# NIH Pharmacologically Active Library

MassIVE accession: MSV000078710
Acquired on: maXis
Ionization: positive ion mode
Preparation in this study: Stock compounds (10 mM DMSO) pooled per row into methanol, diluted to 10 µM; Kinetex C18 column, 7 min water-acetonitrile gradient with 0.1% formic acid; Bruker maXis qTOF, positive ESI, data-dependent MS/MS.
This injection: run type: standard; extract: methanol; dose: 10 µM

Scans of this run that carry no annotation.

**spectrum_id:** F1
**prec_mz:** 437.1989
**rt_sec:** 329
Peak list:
    107.050 <31>
    133.997 <28>
    165.069 <30>
    187.027 <28>
    270.050 <30>
    317.146 <28>
    318.149 <39>
    335.158 <100>
    336.166 <44>
    353.167 <31>

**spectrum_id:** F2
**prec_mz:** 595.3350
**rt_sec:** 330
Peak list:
    260.157 <16>
    317.140 <42>
    318.145 <29>
    319.134 <24>
    323.175 <17>
    335.152 <100>
    335.655 <18>
    353.163 <63>
    354.162 <36>
    421.997 <15>

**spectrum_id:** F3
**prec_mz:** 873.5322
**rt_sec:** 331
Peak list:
    317.141 <70>
    318.148 <26>
    335.152 <100>
    336.153 <19>
    353.162 <22>
    354.171 <10>
    539.265 <21>
    595.331 <76>
    596.333 <54>
    597.341 <13>

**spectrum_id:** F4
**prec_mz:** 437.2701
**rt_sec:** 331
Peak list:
    107.052 <21>
    172.131 <19>
    279.083 <32>
    297.108 <22>
    317.142 <71>
    318.145 <26>
    335.157 <100>
    336.151 <34>
    339.145 <20>
    354.169 <23>

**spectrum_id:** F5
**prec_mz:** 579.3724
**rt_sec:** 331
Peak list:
    301.177 <100>
    302.179 <25>
    317.146 <25>
    321.143 <10>
    335.152 <29>
    353.171 <26>
    355.108 <11>
    483.207 <9>
    539.254 <20>
    540.266 <15>

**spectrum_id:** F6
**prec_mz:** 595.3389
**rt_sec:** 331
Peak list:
    128.931 <29>
    210.090 <27>
    230.162 <22>
    317.144 <93>
    319.147 <28>
    335.152 <100>
    350.869 <23>
    353.166 <46>
    459.012 <21>
    537.345 <21>

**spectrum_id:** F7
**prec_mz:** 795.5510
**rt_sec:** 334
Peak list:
    210.144 <10>
    301.221 <11>
    370.826 <10>
    443.957 <11>
    448.165 <10>
    559.826 <10>
    660.275 <11>
    661.185 <10>
    669.837 <11>
    795.545 <100>

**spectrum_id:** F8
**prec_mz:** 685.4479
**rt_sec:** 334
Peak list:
    189.090 <76>
    218.101 <65>
    221.068 <63>
    396.180 <67>
    442.319 <78>
    452.055 <100>
    453.070 <79>
    455.008 <81>
    514.971 <71>
    680.480 <95>

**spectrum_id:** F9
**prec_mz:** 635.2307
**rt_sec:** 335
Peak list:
    97.068 <7>
    143.066 <6>
    184.093 <5>
    212.085 <6>
    249.184 <6>
    389.277 <5>
    418.124 <100>
    419.127 <24>
    420.130 <11>
    468.079 <6>

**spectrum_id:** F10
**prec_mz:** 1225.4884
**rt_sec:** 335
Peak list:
    97.066 <4>
    125.060 <11>
    133.028 <4>
    157.085 <16>
    186.077 <8>
    189.092 <100>
    190.094 <11>
    218.102 <21>
    396.143 <22>
    397.146 <5>

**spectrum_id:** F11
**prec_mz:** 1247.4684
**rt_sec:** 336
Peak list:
    125.060 <6>
    189.093 <11>
    240.086 <11>
    418.124 <100>
    419.125 <22>
    635.222 <55>
    636.223 <27>
    637.217 <5>
    637.234 <9>
    847.230 <6>

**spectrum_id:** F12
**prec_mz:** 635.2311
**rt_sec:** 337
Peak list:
    99.047 <8>
    182.996 <14>
    239.078 <8>
    408.122 <14>
    418.127 <100>
    419.126 <20>
    420.130 <11>
    505.154 <8>
    515.585 <8>
    632.436 <8>
